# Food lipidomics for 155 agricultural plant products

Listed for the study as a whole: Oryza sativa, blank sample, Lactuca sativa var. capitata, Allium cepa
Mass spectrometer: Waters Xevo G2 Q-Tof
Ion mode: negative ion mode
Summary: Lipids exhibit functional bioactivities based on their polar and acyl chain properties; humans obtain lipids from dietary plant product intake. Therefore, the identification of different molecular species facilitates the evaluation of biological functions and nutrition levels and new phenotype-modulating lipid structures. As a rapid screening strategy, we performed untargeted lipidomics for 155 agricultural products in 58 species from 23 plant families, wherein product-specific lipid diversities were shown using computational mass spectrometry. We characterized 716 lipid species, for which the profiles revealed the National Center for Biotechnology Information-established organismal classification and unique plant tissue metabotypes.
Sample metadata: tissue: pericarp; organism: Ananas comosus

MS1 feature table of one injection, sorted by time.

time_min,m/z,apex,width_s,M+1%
14.29,199.807,2.7e2,2,-
14.29,182.917,4.0e2,1,-
14.29,119.025,3.3e2,3,-
14.29,133.015,2.8e2,2,-
14.29,276.742,2.7e2,3,-
14.30,107.026,2.4e2,4,-
14.30,148.050,2.0e2,3,-
14.30,123.060,2.2e2,2,-
14.30,136.053,2.0e2,4,-
14.30,132.870,4.8e2,4,-
14.30,122.034,3.7e2,1,-
14.31,134.863,4.5e2,2,-
14.31,210.944,4.3e2,2,-
14.31,141.868,3.3e2,3,-
14.31,106.041,2.1e2,3,-
14.32,162.842,3.8e2,2,-
14.33,109.040,7.3e2,10,-
14.33,221.834,4.5e2,2,-
14.33,191.018,4.9e2,2,-
14.33,137.009,3.2e2,2,-
14.34,261.892,2.5e2,5,-
14.34,132.866,7.5e2,2,-
14.35,189.864,4.3e2,1,-
14.35,133.016,2.5e2,2,-
14.35,210.950,5.3e2,5,-
14.35,303.930,4.1e2,2,-
14.35,178.978,3.4e2,6,-
14.35,195.810,5.4e2,3,-
14.35,199.806,3.1e2,4,-
14.36,197.808,6.1e2,3,-
14.36,130.042,4.6e2,2,-
14.36,142.884,3.1e2,1,-
14.36,180.923,5.2e2,2,-
14.36,134.863,2.8e2,1,-
14.36,206.973,2.3e2,3,-
14.37,144.882,7.0e2,2,-
14.37,252.994,2.4e2,2,-
14.38,257.819,4.6e2,2,-
14.38,189.856,2.3e2,3,-
14.38,121.040,2.1e2,5,-
